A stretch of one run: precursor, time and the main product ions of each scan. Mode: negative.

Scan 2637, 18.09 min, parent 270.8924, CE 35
**S, above 30% of base peak** 270.8917
**M, 10-30%** 252.8802
**W, below 10%** 76.9288	94.8752	166.0529	185.2393	193.8886	210.8870	214.9265	219.1212

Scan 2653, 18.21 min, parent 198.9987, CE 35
**S, above 30% of base peak** 128.9953
**M, 10-30%** 58.9924	68.9942	146.9861
**W, below 10%** 60.9915	130.9914	154.9584

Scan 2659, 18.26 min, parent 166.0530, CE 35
**S, above 30% of base peak** 79.9558	166.0528
**M, 10-30%** 68.9942
**W, below 10%** 60.9916	80.9636	122.0312	122.9659	140.9764

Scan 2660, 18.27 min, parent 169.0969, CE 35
**S, above 30% of base peak** 169.0967
**M, 10-30%** 125.0958
**W, below 10%** 67.9143	71.0122	101.8670

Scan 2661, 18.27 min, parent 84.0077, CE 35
**S, above 30% of base peak** 61.3155	69.4604	69.5873	70.6416	71.2025

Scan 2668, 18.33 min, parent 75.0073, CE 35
**S, above 30% of base peak** 75.0072
**W, below 10%** 58.8425	72.9916	73.0280

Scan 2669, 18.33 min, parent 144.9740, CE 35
**S, above 30% of base peak** 56.9944
**M, 10-30%** 60.9916	100.9841
**W, below 10%** 83.0487	101.0593

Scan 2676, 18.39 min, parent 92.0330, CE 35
**S, above 30% of base peak** 92.0330
**M, 10-30%** 73.0099	75.9886
**W, below 10%** 75.0269

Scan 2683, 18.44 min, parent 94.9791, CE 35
**S, above 30% of base peak** 76.9685	94.9792

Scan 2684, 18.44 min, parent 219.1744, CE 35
**S, above 30% of base peak** 219.1745
**W, below 10%** 219.0960	219.1302	219.2093	219.2664

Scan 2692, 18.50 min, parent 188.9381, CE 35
**S, above 30% of base peak** 56.9944	188.9380
**M, 10-30%** 59.9838	114.9637	148.9606
**W, below 10%** 56.9406	74.9923	90.9693	99.0411	100.0541	128.8273	130.0808

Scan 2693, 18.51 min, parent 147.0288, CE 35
**S, above 30% of base peak** 53.0846	56.9940	72.9878	87.0070	108.9959	147.0282

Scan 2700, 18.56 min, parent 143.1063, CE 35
**S, above 30% of base peak** 76.9900	99.9243	143.1061
**W, below 10%** 67.9168	78.9987	99.0438	118.8702

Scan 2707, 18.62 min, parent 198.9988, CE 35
**S, above 30% of base peak** 128.9953
**M, 10-30%** 58.9924	68.9942	146.9861
**W, below 10%** 60.9918	78.9577	154.9583

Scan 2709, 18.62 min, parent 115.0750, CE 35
**S, above 30% of base peak** 71.0124	115.0750
**M, 10-30%** 59.0124	68.9943	71.0488	74.9922
**W, below 10%** 67.9658

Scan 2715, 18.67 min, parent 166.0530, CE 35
**S, above 30% of base peak** 79.9558	166.0529
**M, 10-30%** 68.9943
**W, below 10%** 56.9943	60.9916	80.9638	122.0312	122.9661	140.9767

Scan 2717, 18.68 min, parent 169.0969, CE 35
**S, above 30% of base peak** 169.0970
**M, 10-30%** 125.0954	142.1225	150.9371
**W, below 10%** 63.9028	81.9850

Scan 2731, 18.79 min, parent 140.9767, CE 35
**S, above 30% of base peak** 74.9923
**W, below 10%** 56.9944	60.9916	75.9930	122.9662

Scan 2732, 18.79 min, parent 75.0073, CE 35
**S, above 30% of base peak** 75.0072
**W, below 10%** 72.9919	73.0280

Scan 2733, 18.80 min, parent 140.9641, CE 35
**S, above 30% of base peak** 74.9923
**W, below 10%** 56.9943	75.9931	140.9639

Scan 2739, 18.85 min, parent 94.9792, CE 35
**S, above 30% of base peak** 76.9685	94.9791

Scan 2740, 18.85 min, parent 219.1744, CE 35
**S, above 30% of base peak** 219.1744
**W, below 10%** 219.0802	219.2097	219.2568

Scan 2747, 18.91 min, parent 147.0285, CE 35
**S, above 30% of base peak** 51.5441	62.2678	77.6243	85.0283	147.0280

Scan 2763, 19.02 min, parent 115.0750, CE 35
**S, above 30% of base peak** 71.0123	115.0750
**M, 10-30%** 68.9941	71.0486	74.9922
**W, below 10%** 59.0690	97.0288

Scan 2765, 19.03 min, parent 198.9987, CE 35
**S, above 30% of base peak** 128.9954
**M, 10-30%** 58.9924	68.9943	146.9860	154.9584
**W, below 10%** 78.9575	176.9407	180.9550

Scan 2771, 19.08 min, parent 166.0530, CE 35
**S, above 30% of base peak** 79.9558	166.0529
**M, 10-30%** 68.9942	122.9660
**W, below 10%** 56.9943	60.9916	80.9638	122.0312	140.9767

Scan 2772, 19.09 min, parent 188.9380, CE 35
**S, above 30% of base peak** 56.9944	188.9380
**M, 10-30%** 59.9838	114.9635	148.9603
**W, below 10%** 56.0569	74.9923	127.9000

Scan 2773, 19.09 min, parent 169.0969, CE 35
**S, above 30% of base peak** 169.0966
**M, 10-30%** 94.9912	125.0959
**W, below 10%** 53.9840	56.9622	59.9024	104.0058

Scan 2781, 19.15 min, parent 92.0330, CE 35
**S, above 30% of base peak** 92.0329
**M, 10-30%** 73.0100	75.9891
**W, below 10%** 55.9665	74.9895

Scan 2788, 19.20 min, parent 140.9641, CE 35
**S, above 30% of base peak** 74.9923
**W, below 10%** 56.9943	75.9930

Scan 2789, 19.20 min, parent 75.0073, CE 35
**S, above 30% of base peak** 75.0072
**W, below 10%** 53.6286	53.7471

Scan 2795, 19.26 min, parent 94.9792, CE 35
**S, above 30% of base peak** 76.9685	94.9791

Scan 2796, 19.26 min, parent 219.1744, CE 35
**S, above 30% of base peak** 219.1745
**W, below 10%** 219.0750	219.0963	219.1392	219.2195	219.2636

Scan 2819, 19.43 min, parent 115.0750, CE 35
**S, above 30% of base peak** 71.0124	115.0750
**M, 10-30%** 68.9943	71.0488	74.9925
**W, below 10%** 59.0126	72.0442

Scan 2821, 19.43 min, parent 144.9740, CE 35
**S, above 30% of base peak** 56.9944
**M, 10-30%** 60.9916	83.0488	100.9840	101.0592
**W, below 10%** 58.0846	139.0617	143.1101

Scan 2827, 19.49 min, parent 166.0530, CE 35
**S, above 30% of base peak** 79.9558	166.0529
**M, 10-30%** 68.9943
**W, below 10%** 56.9942	60.9916	80.9637	122.0314	122.9660	140.9766

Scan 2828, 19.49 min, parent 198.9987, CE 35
**S, above 30% of base peak** 128.9953
**M, 10-30%** 58.9924	68.9943	146.9858	154.9586
**W, below 10%** 90.9697	130.9911	172.9756

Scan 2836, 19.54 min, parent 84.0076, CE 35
**S, above 30% of base peak** 53.1540	55.0376	56.0978	58.7473	68.8284

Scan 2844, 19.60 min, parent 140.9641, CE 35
**S, above 30% of base peak** 74.9923
**W, below 10%** 56.9943	75.9930

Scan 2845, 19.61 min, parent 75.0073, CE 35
**S, above 30% of base peak** 75.0072
**W, below 10%** 69.1711	70.0304	72.9915	73.0280

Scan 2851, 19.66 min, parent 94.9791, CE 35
**S, above 30% of base peak** 76.9685	94.9791

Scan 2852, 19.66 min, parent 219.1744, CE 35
**S, above 30% of base peak** 219.1744
**W, below 10%** 219.0788	219.1008	219.2587

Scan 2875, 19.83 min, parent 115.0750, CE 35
**S, above 30% of base peak** 71.0124	115.0749
**M, 10-30%** 71.0486	74.9923
**W, below 10%** 68.9943	69.0060

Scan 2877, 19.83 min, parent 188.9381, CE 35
**S, above 30% of base peak** 56.9944	188.9380
**M, 10-30%** 114.9634	148.9608
**W, below 10%** 59.9839	68.9783	74.9923	81.0883	90.9698	162.9581

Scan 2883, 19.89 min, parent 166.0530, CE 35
**S, above 30% of base peak** 79.9558	166.0529
**M, 10-30%** 68.9943
**W, below 10%** 60.9917	80.9636	122.0313	122.9661	140.9764

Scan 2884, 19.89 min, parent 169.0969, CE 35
**S, above 30% of base peak** 169.0968
**M, 10-30%** 94.9913	125.0959	142.1222	150.9366
**W, below 10%** 83.9310	102.1364	161.8121

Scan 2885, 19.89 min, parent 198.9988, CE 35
**S, above 30% of base peak** 128.9954
**M, 10-30%** 58.9924	68.9943	146.9861	154.9585
**W, below 10%** 78.9576

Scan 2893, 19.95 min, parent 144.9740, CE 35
**S, above 30% of base peak** 56.9944
**M, 10-30%** 60.9914	100.9840	101.0592
**W, below 10%** 71.0487	83.0486	99.0410	100.9901

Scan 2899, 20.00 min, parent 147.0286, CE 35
**S, above 30% of base peak** 53.4401	56.8844	61.0621	63.4108	64.3225	68.0115	73.4042	73.4246	88.2964	91.2432	108.7089	112.5753	147.0274

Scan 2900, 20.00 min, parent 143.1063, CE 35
**S, above 30% of base peak** 76.9899	143.1062
**M, 10-30%** 99.9245
**W, below 10%** 78.9988	99.0439

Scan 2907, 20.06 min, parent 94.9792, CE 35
**S, above 30% of base peak** 76.9685	94.9791
**W, below 10%** 58.9705

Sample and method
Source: Mus musculus
Instrument: Thermo Q Exactive Orbitrap
Study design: Atlas of mouse fetal tissue metabolism from mid to late gestation in normal and diabetic (Akita) pregnancy, using 13C-glucose infusion of dams. Fetal brain and heart and maternal serum were compared across embryonic days and maternal genotype.
Treatment: 13C-glucose infusion of dam for 3 hours
Time: embryonic day 18
Health: diabetic pregnancy (hyperglycemic)
Genotype: Akita diabetic dam
Material: fetal brain
Title: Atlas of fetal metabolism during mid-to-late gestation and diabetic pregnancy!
